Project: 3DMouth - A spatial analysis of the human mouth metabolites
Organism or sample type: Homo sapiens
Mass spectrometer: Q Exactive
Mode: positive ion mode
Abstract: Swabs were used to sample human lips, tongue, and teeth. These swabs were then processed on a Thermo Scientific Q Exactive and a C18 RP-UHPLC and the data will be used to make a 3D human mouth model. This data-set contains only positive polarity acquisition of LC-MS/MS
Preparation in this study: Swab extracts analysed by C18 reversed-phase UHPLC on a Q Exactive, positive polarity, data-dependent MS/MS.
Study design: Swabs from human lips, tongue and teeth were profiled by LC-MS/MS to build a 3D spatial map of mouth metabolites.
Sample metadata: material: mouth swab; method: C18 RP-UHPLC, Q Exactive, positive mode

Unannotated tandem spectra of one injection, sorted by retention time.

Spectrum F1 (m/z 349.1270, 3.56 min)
75.948 | 18
88.932 | 17
90.978 | 65
155.072 | 73
173.069 | 147
209.958 | 19
265.075 | 19
349.127 | 999

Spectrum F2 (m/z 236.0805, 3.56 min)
87.045 | 98
101.061 | 115
111.045 | 206
147.066 | 70
155.070 | 864
163.028 | 387
169.935 | 115
173.083 | 384
174.086 | 111
177.056 | 121
179.108 | 77
181.065 | 74
183.915 | 221
191.062 | 255
193.099 | 109
201.925 | 246
203.939 | 165
209.072 | 234
213.923 | 978
214.089 | 254
217.109 | 114
219.936 | 94
225.970 | 64
231.935 | 120
236.080 | 999

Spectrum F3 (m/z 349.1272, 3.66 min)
84.082 | 24
84.961 | 28
90.978 | 115
99.953 | 26
107.036 | 24
155.073 | 97
173.071 | 135
217.110 | 28
232.931 | 43
320.821 | 26
349.127 | 999

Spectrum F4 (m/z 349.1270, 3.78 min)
90.978 | 98
111.046 | 25
149.119 | 22
155.072 | 51
173.071 | 155
208.208 | 24
211.204 | 26
217.108 | 35
282.911 | 25
349.127 | 999

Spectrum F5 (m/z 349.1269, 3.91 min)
90.978 | 106
113.016 | 26
133.166 | 33
155.071 | 52
173.070 | 101
173.083 | 44
220.938 | 34
276.177 | 32
325.905 | 31
349.127 | 999

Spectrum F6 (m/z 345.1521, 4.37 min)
76.965 | 25
80.949 | 39
138.945 | 27
155.072 | 183
173.083 | 161
232.931 | 100
250.941 | 36
345.152 | 999

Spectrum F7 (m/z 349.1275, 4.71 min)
81.071 | 26
90.978 | 142
100.042 | 29
111.045 | 27
155.072 | 42
173.070 | 133
232.930 | 33
238.059 | 31
282.908 | 35
349.127 | 999

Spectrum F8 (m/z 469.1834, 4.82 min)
133.065 | 70
253.797 | 27
370.411 | 30
469.180 | 999

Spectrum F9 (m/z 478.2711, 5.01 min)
119.948 | 41
155.073 | 284
200.239 | 76
242.284 | 999
243.291 | 220
433.215 | 304

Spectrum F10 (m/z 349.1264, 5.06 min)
82.908 | 25
90.978 | 172
111.045 | 26
133.067 | 27
155.072 | 47
173.070 | 121
173.083 | 32
184.201 | 28
217.108 | 31
227.869 | 25
234.742 | 30
269.299 | 25
282.909 | 39
349.126 | 999

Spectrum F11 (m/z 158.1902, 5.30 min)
87.045 | 21
88.969 | 70
90.949 | 131
97.008 | 106
99.045 | 55
102.092 | 20
106.993 | 67
107.952 | 56
108.960 | 58
113.964 | 130
114.092 | 100
114.973 | 50
125.003 | 249
125.961 | 131
128.951 | 433
131.976 | 116
135.945 | 209
146.961 | 375
153.958 | 189
158.190 | 999

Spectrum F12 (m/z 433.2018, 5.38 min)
83.050 | 75
107.086 | 68
111.044 | 163
119.086 | 639
120.089 | 143
127.075 | 47
129.055 | 67
135.080 | 232
136.084 | 55
155.070 | 999
156.074 | 104
173.081 | 211
217.107 | 160
389.180 | 69
433.206 | 293

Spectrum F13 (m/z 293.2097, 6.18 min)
81.071 | 29
84.961 | 33
87.045 | 103
89.061 | 42
90.978 | 98
95.087 | 89
97.102 | 36
109.103 | 29
119.087 | 29
121.103 | 44
130.160 | 30
136.964 | 29
160.085 | 28
173.083 | 34
249.227 | 29
277.217 | 92
293.208 | 999

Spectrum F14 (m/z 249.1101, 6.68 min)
81.071 | 125
83.086 | 75
87.045 | 75
95.086 | 96
109.102 | 78
111.045 | 92
124.088 | 88
125.060 | 92
135.118 | 88
152.895 | 68
155.072 | 99
155.976 | 65
161.082 | 83
175.052 | 113
193.062 | 212
226.957 | 89
227.097 | 111
249.109 | 999

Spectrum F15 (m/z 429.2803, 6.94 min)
89.061 | 249
90.977 | 245
103.076 | 358
119.074 | 196
133.088 | 250
155.071 | 208
306.921 | 288
311.300 | 999

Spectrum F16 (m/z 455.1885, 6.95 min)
455.188 | 999

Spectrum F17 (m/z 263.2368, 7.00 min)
79.055 | 111
81.071 | 954
83.087 | 581
84.961 | 100
91.055 | 138
93.070 | 404
95.086 | 999
97.066 | 85
97.103 | 563
107.086 | 433
109.103 | 677
111.045 | 117
111.118 | 243
119.087 | 86
121.101 | 611
123.118 | 404
135.119 | 428
137.134 | 128
149.135 | 392
151.150 | 115
155.072 | 100
163.150 | 326
173.082 | 103
175.150 | 123
177.165 | 104
241.114 | 137
245.228 | 485
247.242 | 655

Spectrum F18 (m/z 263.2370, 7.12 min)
79.055 | 206
81.070 | 884
83.087 | 338
91.055 | 88
93.071 | 295
95.086 | 999
97.103 | 265
107.087 | 236
109.103 | 703
111.082 | 78
111.118 | 86
119.087 | 124
121.101 | 462
123.118 | 304
133.103 | 361
135.118 | 294
137.133 | 178
147.119 | 260
149.134 | 280
151.151 | 81
161.134 | 96
163.150 | 218
173.083 | 101
175.150 | 87
189.166 | 70
245.226 | 645
246.232 | 129
247.244 | 121

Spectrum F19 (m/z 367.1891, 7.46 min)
116.972 | 568
116.985 | 246
131.001 | 252
145.018 | 200
151.086 | 366
157.018 | 173
158.997 | 366
170.997 | 169
173.011 | 569
174.992 | 786
175.008 | 191
176.987 | 241
177.005 | 477
181.055 | 180
185.013 | 172
187.026 | 220
189.006 | 675
191.003 | 278
191.024 | 239
203.021 | 227
303.147 | 999
304.155 | 177
305.147 | 341
321.157 | 855
322.159 | 214
323.152 | 300
339.168 | 323
341.169 | 169

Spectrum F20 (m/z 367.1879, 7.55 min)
116.972 | 461
116.986 | 277
131.001 | 153
151.087 | 522
158.997 | 381
170.997 | 153
173.011 | 664
174.992 | 837
175.008 | 297
177.008 | 519
181.054 | 139
183.187 | 150
187.029 | 260
189.005 | 879
191.004 | 303
191.022 | 203
197.062 | 354
199.028 | 137
203.023 | 128
303.147 | 999
304.154 | 270
305.147 | 340
321.158 | 981
322.163 | 151
323.158 | 350
327.235 | 421
339.167 | 584
341.168 | 261

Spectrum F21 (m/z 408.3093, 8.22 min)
81.019 | 999
89.061 | 78
94.027 | 480
108.044 | 92
122.059 | 99
133.087 | 59
136.075 | 146
150.089 | 137
164.107 | 140
178.123 | 176
192.138 | 103
206.155 | 146
221.178 | 214
236.166 | 113
248.164 | 45
250.177 | 997
251.185 | 152
266.172 | 274
267.180 | 45
301.216 | 46
391.192 | 41

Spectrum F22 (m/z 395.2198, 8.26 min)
116.972 | 391
116.985 | 227
131.000 | 196
145.016 | 198
158.997 | 294
170.995 | 171
173.011 | 630
174.992 | 825
175.008 | 228
176.988 | 247
177.008 | 554
179.001 | 171
181.052 | 181
185.011 | 210
187.029 | 249
189.006 | 943
191.004 | 258
191.024 | 215
199.026 | 202
203.021 | 335
313.167 | 259
331.177 | 999
332.181 | 199
333.173 | 346
349.188 | 836
350.191 | 194
351.184 | 284
367.198 | 317

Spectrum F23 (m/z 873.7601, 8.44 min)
200.237 | 999
201.241 | 150
270.315 | 174

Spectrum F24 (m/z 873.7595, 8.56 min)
103.076 | 64
200.237 | 999
201.241 | 147
270.315 | 167

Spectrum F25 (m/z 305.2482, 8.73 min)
81.071 | 244
89.061 | 84
90.978 | 70
95.087 | 325
107.087 | 123
109.077 | 94
109.103 | 291
119.087 | 96
121.102 | 213
123.118 | 88
133.103 | 102
135.118 | 102
145.102 | 90
147.118 | 123
149.134 | 70
155.072 | 220
161.135 | 70
173.082 | 131
173.134 | 86
201.167 | 634
217.110 | 117
231.176 | 76
259.245 | 99
269.226 | 514
270.233 | 132
287.237 | 999
288.245 | 308
305.253 | 997

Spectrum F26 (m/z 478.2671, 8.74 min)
98.985 | 999
155.071 | 315
173.083 | 54
200.222 | 41
200.239 | 110
279.925 | 43
283.267 | 56
314.018 | 40
409.320 | 41
411.167 | 55
433.207 | 345
478.269 | 60

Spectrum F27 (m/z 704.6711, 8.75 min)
89.061 | 47
103.077 | 56
184.076 | 106
270.289 | 58
270.315 | 999
271.319 | 193

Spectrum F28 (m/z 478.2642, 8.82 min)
98.985 | 999
155.070 | 233
173.084 | 52
200.239 | 62
242.289 | 43
411.172 | 42
433.206 | 246

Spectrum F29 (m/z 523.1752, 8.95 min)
200.240 | 49
254.928 | 52
268.945 | 70
272.223 | 43
272.938 | 61
298.954 | 66
311.298 | 112
340.195 | 81
348.125 | 47
437.096 | 50
439.852 | 375
440.853 | 103
455.191 | 68
477.829 | 72
495.833 | 999
496.834 | 480

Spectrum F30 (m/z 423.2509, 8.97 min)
89.060 | 150
116.972 | 263
116.985 | 195
131.000 | 165
145.016 | 202
158.995 | 291
173.011 | 481
174.990 | 701
175.008 | 144
176.988 | 190
177.008 | 433
181.052 | 183
185.011 | 190
187.029 | 197
189.006 | 847
191.004 | 240
191.024 | 184
195.068 | 147
199.026 | 184
203.021 | 322
341.198 | 260
359.209 | 999
360.212 | 273
361.204 | 286
377.220 | 571
378.222 | 155
379.215 | 165
395.230 | 191
